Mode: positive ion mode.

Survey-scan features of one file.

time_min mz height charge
12.19 415.219 3.0e0 -
12.19 401.291 3.3e1 -
12.19 112.960 1.2e1 -
12.19 231.939 4.1e0 -
12.20 357.266 3.4e1 -
12.20 112.518 2.2e1 -
12.20 444.330 7.1e0 -
12.20 207.018 5.1e0 -
12.21 182.976 3.3e1 -
12.21 115.967 2.9e1 -
12.21 140.998 2.8e1 -
12.21 415.219 3.0e0 -
12.21 101.968 3.0e0 -
12.22 371.277 1.8e1 -
12.23 111.982 1.7e1 -
12.23 102.506 8.1e0 -
12.24 145.958 1.4e1 -
12.24 164.000 6.1e0 -
12.24 112.521 2.1e1 -
12.24 100.013 1.8e1 -
12.24 437.336 5.1e0 -
12.24 225.004 4.9e0 -
12.24 313.921 4.1e0 -
12.24 111.774 3.0e0 -
12.25 523.377 7.4e0 -
12.26 165.985 1.3e1 -
12.26 101.013 8.1e0 -
12.26 130.006 7.1e0 -
12.26 400.254 5.0e0 -
12.26 131.936 3.0e0 -
12.27 144.979 1.2e1 -
12.29 130.012 8.1e0 -
12.29 114.972 5.3e0 -
12.30 380.356 7.8e0 -
12.30 100.118 3.0e0 -
12.30 487.284 2.0e0 -
12.30 141.988 2.4e1 -
12.30 128.957 1.7e1 -
12.31 142.988 9.1e0 -
12.31 329.890 2.0e0 -
12.32 243.890 2.8e1 -
12.32 183.963 6.6e0 -
12.32 187.955 4.1e0 -
12.33 349.302 7.1e0 -
12.33 108.968 5.3e0 -
12.34 130.971 1.8e1 -
12.34 109.020 4.1e0 -
12.34 338.344 4.1e0 -
12.35 125.972 1.2e1 -
12.35 149.955 7.1e0 -
12.35 126.973 9.1e0 -
12.35 159.974 8.1e0 -
12.35 153.987 5.1e0 -
12.35 148.469 2.0e0 -
12.36 340.356 3.2e1 -
12.36 115.970 2.3e1 -
12.36 223.996 1.5e1 -
12.36 112.962 9.1e0 -
12.37 182.977 2.8e1 -
12.37 137.967 1.8e1 -
12.37 282.894 7.1e0 -
12.37 116.973 6.1e0 -
12.37 101.010 6.1e0 -
12.37 109.520 5.1e0 -
12.39 128.954 1.8e1 -
12.39 100.959 5.3e0 -
12.41 243.885 2.1e1 -
12.41 380.350 5.1e0 -
12.41 109.975 3.0e0 -
12.42 102.511 6.1e0 -
12.43 140.993 2.4e1 -
12.43 142.996 1.3e1 -
12.43 103.958 3.0e0 -
12.46 114.981 5.1e0 -
12.47 243.888 1.9e1 -
12.47 144.987 1.1e1 -
12.47 389.833 2.0e0 -
12.49 140.960 1.4e1 -
12.49 138.974 1.1e1 -
12.49 109.966 4.1e0 -
12.50 186.974 3.4e1 -
12.52 101.008 9.0e0 -
12.52 172.978 4.1e0 -
12.52 100.052 2.0e0 -
12.52 201.986 2.0e0 -
12.52 110.524 6.1e0 -
12.53 108.025 6.1e0 -
12.53 276.056 6.1e0 -
12.55 113.970 3.2e1 -
12.55 153.993 7.1e0 -
12.55 109.030 4.1e0 -
12.56 113.017 2.5e1 -
12.57 111.115 3.0e0 -
12.57 522.365 2.0e1 -
12.57 185.986 7.1e0 -
12.58 100.016 1.3e1 -
12.58 223.986 1.2e1 -
12.58 125.970 1.1e1 -
12.59 145.959 1.6e1 -
12.60 158.006 1.0e1 -
12.60 110.973 5.1e0 -
12.60 381.094 4.1e0 -
12.61 140.998 3.1e1 -
12.61 165.991 2.0e1 -
12.61 100.963 7.1e0 -
12.61 459.298 3.0e0 -
12.62 128.954 1.9e1 -
12.62 512.414 1.5e1 -
12.62 101.972 5.1e0 -
12.63 113.968 3.5e1 -
12.63 526.404 3.0e0 -
12.63 101.071 1.5e1 -
12.63 138.982 1.0e1 -
12.63 217.109 3.0e0 -
12.64 100.012 1.3e1 -
12.64 284.920 1.1e1 -
12.64 101.509 6.8e0 -
12.65 337.271 1.3e1 -
12.65 103.953 3.0e0 -
12.66 243.887 2.1e1 -
12.66 429.323 1.8e1 -
12.66 142.997 1.2e1 -
12.67 102.130 6.1e0 -
12.67 112.081 5.9e0 -
12.67 385.289 5.1e0 -
12.68 182.969 3.5e1 -
12.68 130.964 1.2e1 -
12.68 157.079 3.0e0 -
12.68 154.001 4.1e0 -
12.69 115.967 2.9e1 -
12.70 337.283 2.2e1 -
12.70 148.967 3.0e0 -
12.72 130.968 1.0e1 -
12.72 183.964 6.3e0 -
12.72 182.187 4.1e0 -
12.73 163.996 8.0e0 -
12.73 114.013 6.1e0 -
12.73 102.089 4.4e0 -
12.73 429.329 2.0e1 -
12.73 146.979 6.1e0 -
12.74 102.507 5.1e0 -
12.74 102.031 4.1e0 -
12.74 110.957 4.1e0 -
12.76 141.000 2.4e1 -
12.76 142.990 1.4e1 -
12.76 161.974 5.1e0 -
12.77 102.130 5.1e0 -
12.78 101.508 1.6e1 -
12.78 468.391 1.4e1 -
12.78 451.380 1.1e1 -
12.78 108.966 6.1e0 -
12.78 100.959 6.1e0 -
12.78 209.020 2.0e0 -
12.79 100.015 1.3e1 -
12.79 495.383 3.0e0 -
12.80 102.514 4.1e0 -
12.80 114.977 4.1e0 -
12.80 356.823 2.0e0 -
12.81 287.910 3.0e0 -
12.82 243.885 2.8e1 -
12.82 385.291 1.5e1 -
12.82 137.962 9.3e0 -
12.82 182.194 7.1e0 -
12.82 108.957 4.1e0 -
12.83 101.008 8.9e0 -
12.84 182.972 3.0e1 -
12.84 100.011 1.9e1 -
12.84 128.956 1.7e1 -
12.84 140.959 1.3e1 -
12.84 101.969 5.1e0 -
12.84 114.020 1.1e1 -
12.84 100.954 4.1e0 -
12.85 337.283 2.0e1 -
12.85 117.966 9.3e0 -
12.85 313.905 7.1e0 -
12.85 430.323 5.1e0 -
12.86 140.999 3.0e1 -
12.86 101.014 9.1e0 -
12.86 102.509 3.0e0 -
12.87 195.995 9.0e0 -
12.87 112.322 4.1e0 -
12.89 291.891 9.1e0 -
12.89 108.021 4.1e0 -
12.90 241.885 2.5e1 -
12.90 429.322 1.5e1 -
12.90 146.981 6.1e0 -
12.90 109.973 4.1e0 -
12.90 420.772 3.0e0 -
12.90 223.997 2.1e1 -
12.90 394.350 8.1e0 -
12.90 112.789 2.0e0 -
12.91 111.980 9.7e0 -
12.91 286.902 9.1e0 -
12.91 114.013 8.1e0 -
12.91 158.011 6.5e0 -
12.91 207.032 2.0e0 -
12.92 130.970 1.1e1 -
12.92 469.367 3.0e0 -
12.93 178.989 7.1e0 -
12.93 282.902 6.1e0 -
12.95 119.958 2.0e0 -
12.95 153.989 4.1e0 -
12.95 425.360 2.0e0 -
12.96 113.966 3.5e1 -
12.96 154.984 1.8e1 -
12.96 363.318 1.0e1 -
12.96 266.898 3.0e0 -
12.97 149.992 4.1e0 -
12.98 101.070 1.4e1 -
12.98 100.961 7.1e0 -
12.99 101.972 4.1e0 -
12.99 386.294 2.0e0 -
12.99 128.027 2.0e0 -
13.00 243.891 2.8e1 -
13.00 245.889 2.0e1 -
13.00 102.130 8.7e0 -
13.00 124.959 8.1e0 -
13.00 256.925 8.1e0 -
13.01 101.513 1.3e1 -
13.01 149.952 6.1e0 -
13.01 438.370 6.1e0 -
13.03 101.074 1.2e1 -
13.03 102.016 5.1e0 -
13.03 110.518 5.1e0 -
13.04 145.957 2.4e1 -
13.04 282.909 6.1e0 -
13.04 102.091 5.1e0 -
13.04 289.903 2.0e0 -
13.05 154.972 1.9e1 -
13.05 109.962 3.0e0 -
13.06 141.987 3.1e1 -
13.06 258.934 3.0e0 -
13.06 702.668 2.0e0 -
13.06 114.016 9.1e0 -
13.06 153.131 2.0e0 -
13.08 127.971 4.1e0 -
13.09 112.519 2.9e1 -
13.10 125.964 8.1e0 -
13.11 109.966 2.0e0 -
13.12 165.993 2.0e1 -
13.12 243.885 2.8e1 -
13.12 363.319 7.1e0 -
13.12 108.963 6.1e0 -
13.12 110.521 6.1e0 -
13.12 260.902 4.1e0 -
13.14 149.989 6.1e0 -
13.14 108.026 5.7e0 -
13.14 111.980 5.5e0 -
13.14 109.516 3.0e0 -
13.14 367.840 3.0e0 -
13.14 111.859 3.0e0 -
13.14 572.477 3.0e0 -
13.14 105.958 2.0e0 -
13.15 102.127 6.1e0 -
13.16 100.014 1.8e1 -
13.16 114.019 8.1e0 -
13.17 286.916 9.1e0 -
13.17 126.969 7.1e0 -
13.17 295.899 3.0e0 -
13.17 137.966 1.3e1 -
13.17 125.972 1.0e1 -
13.17 102.094 5.1e0 -
13.17 394.333 4.1e0 -
13.17 378.814 2.0e0 -
13.18 273.172 4.1e0 -
13.18 182.183 3.0e0 -
13.19 142.991 1.8e1 -
13.19 179.000 9.1e0 -
13.19 100.955 6.1e0 -
13.20 256.915 1.3e1 -
13.20 101.509 1.0e1 -
13.21 112.521 2.7e1 -
13.21 142.994 1.8e1 -
13.21 242.892 7.1e0 -
13.21 102.513 4.1e0 -
13.22 101.008 1.2e1 -
13.22 163.990 6.1e0 -
13.22 270.893 3.0e0 -
13.22 110.864 3.0e0 -
13.23 639.168 4.1e0 -
13.23 113.519 6.1e0 -
13.25 102.037 6.1e0 -
13.25 102.513 4.1e0 -
13.25 151.987 4.1e0 -
13.25 143.060 2.0e0 -
13.26 312.252 9.1e0 -
13.26 155.963 5.1e0 -
13.26 160.980 3.0e0 -
13.27 182.966 2.8e1 -
13.27 341.374 3.0e0 -
13.28 241.888 3.0e1 -
13.28 337.281 1.2e1 -
13.28 538.529 5.1e0 -
13.28 156.992 1.0e1 -
13.28 421.348 3.0e0 -
13.29 130.968 1.1e1 -
13.30 166.990 5.1e0 -
13.30 196.002 4.9e0 -
13.30 285.922 4.1e0 -
13.30 304.909 4.1e0 -
13.31 465.274 1.6e1 -
13.31 300.987 6.1e0 -
13.31 505.284 5.1e0 -
13.31 167.997 5.1e0 -
13.31 171.140 3.0e0 -
13.32 496.424 2.0e0 -
13.33 539.191 1.3e1 -
13.33 117.965 1.2e1 -
13.33 526.411 6.1e0 -
13.34 178.995 8.1e0 -
13.34 110.524 5.1e0 -
13.34 140.952 1.4e1 -
13.34 159.971 7.1e0 -
13.34 140.472 3.0e0 -
13.35 213.890 6.4e0 -
13.35 790.623 5.1e0 -
13.35 124.962 4.1e0 -
13.35 397.813 3.0e0 -
13.35 624.646 2.0e0 -
13.36 287.912 3.0e0 -
13.37 286.909 9.1e0 -
13.38 114.018 8.1e0 -
13.38 592.588 2.0e0 -
13.39 102.131 6.1e0 -
13.39 756.737 2.0e0 -
13.39 112.519 3.1e1 -
13.39 145.955 2.5e1 -
13.39 100.012 1.9e1 -
13.39 128.955 1.3e1 -
13.39 153.974 8.1e0 -
13.39 293.917 4.1e0 -
13.40 161.966 7.4e0 -
13.41 160.978 6.3e0 -
13.41 113.510 6.1e0 -
13.41 169.986 6.1e0 -
13.41 648.647 3.0e0 -
13.42 101.073 1.6e1 -
13.42 101.509 1.3e1 -
13.42 138.972 8.1e0 -
13.42 103.955 4.1e0 -
13.42 258.878 4.1e0 -
13.42 566.744 3.0e0 -
13.43 169.993 4.1e0 -
13.44 141.985 3.4e1 -
13.45 438.382 7.1e0 -
13.45 790.604 4.1e0 -
13.45 105.964 3.0e0 -
13.45 284.913 1.6e1 -
13.46 465.267 1.5e1 -
13.46 578.575 4.1e0 -
13.47 130.964 7.1e0 -
13.48 117.962 1.4e1 -
13.48 147.954 5.1e0 -
13.48 111.123 4.9e0 -
13.50 158.966 2.9e1 -
13.50 223.989 2.5e1 -
13.50 101.075 1.6e1 -
13.50 137.967 1.0e1 -
13.50 174.954 3.0e0 -
13.50 131.531 2.0e0 -
13.51 102.128 8.1e0 -
13.51 526.432 7.3e0 -
13.51 110.967 6.1e0 -
13.51 111.118 6.1e0 -
13.52 336.331 4.1e0 -
13.52 129.956 2.0e0 -
13.53 115.968 2.8e1 -
13.55 421.368 7.1e0 -
13.56 311.264 3.3e1 -
13.56 113.962 1.9e1 -
13.56 100.957 7.1e0 -
13.57 790.581 5.1e0 -
13.59 296.904 3.0e0 -
13.60 658.512 5.7e0 -
13.60 101.970 5.4e0 -
13.60 188.979 4.3e0 -
13.61 356.849 5.1e0 -
13.61 145.957 2.5e1 -
13.61 422.381 3.0e0 -
13.62 465.259 1.4e1 -
13.62 157.082 3.4e0 -
13.62 201.012 3.0e0 -
13.63 141.469 4.1e0 -
13.64 187.979 4.1e0 -
13.64 496.450 4.1e0 -
13.65 185.986 7.1e0 -
13.65 146.990 5.1e0 -
13.65 158.006 4.1e0 -
13.66 241.891 2.6e1 -
13.66 101.507 9.5e0 -
13.66 339.345 3.0e0 -
13.66 421.325 2.0e0 -
13.67 284.914 2.3e1 -
13.67 158.964 2.2e1 -
13.67 171.147 4.1e0 -
13.67 159.978 3.0e0 -
13.67 213.903 5.1e0 -
13.69 140.954 8.4e0 -
13.69 101.967 5.8e0 -
13.70 115.966 2.9e1 -
